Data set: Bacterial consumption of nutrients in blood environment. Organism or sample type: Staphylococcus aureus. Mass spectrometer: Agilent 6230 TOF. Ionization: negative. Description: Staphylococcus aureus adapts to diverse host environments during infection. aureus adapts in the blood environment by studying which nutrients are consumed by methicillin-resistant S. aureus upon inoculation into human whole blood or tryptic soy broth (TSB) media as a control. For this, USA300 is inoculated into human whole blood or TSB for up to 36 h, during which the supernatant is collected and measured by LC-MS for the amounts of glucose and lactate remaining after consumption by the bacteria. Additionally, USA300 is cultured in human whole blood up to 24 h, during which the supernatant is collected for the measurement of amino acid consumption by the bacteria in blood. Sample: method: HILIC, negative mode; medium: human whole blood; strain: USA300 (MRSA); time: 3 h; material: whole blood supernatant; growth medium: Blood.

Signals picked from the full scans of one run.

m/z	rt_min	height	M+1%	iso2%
662.825	11.33	8.3e3	-	-
730.814	11.33	7.1e3	-	-
460.867	11.33	6.6e3	-	-
284.004	11.33	6.2e3	-	-
86.987	11.35	3.5e4	-	-
213.942	11.35	2.2e4	-	-
390.880	11.35	1.2e4	-	-
610.816	11.35	1.1e4	-	-
672.853	11.35	9.8e3	-	-
746.790	11.35	8.6e3	-	-
596.838	11.35	6.3e3	-	-
740.830	11.35	6.2e3	-	-
154.973	11.36	2.6e4	-	-
468.896	11.36	2.3e4	-	-
604.869	11.36	1.7e4	-	-
153.974	11.36	1.0e4	-	-
442.893	11.36	8.3e3	-	-
180.844	11.36	7.8e3	-	-
588.887	11.36	7.8e3	-	-
680.800	11.36	6.1e3	-	-
178.842	11.38	1.7e4	-	-
526.855	11.38	1.0e4	-	-
578.867	11.38	6.8e3	-	-
188.912	11.38	6.1e3	-	-
181.976	11.40	2.6e4	-	-
306.919	11.40	1.3e4	-	-
594.842	11.40	1.1e4	-	-
397.081	11.41	1.3e4	-	-
63.984	11.41	9.1e3	-	-
814.779	11.41	6.1e3	-	-
188.967	11.43	6.2e3	-	-
357.138	11.48	7.2e3	-	-
593.934	11.48	7.1e3	-	-
274.173	11.48	6.9e3	-	-
358.024	11.50	3.2e4	-	-
238.024	11.50	2.7e4	-	-
426.011	11.50	2.0e4	-	-
373.998	11.50	1.8e4	-	-
441.985	11.50	1.5e4	-	-
214.015	11.50	1.4e4	-	-
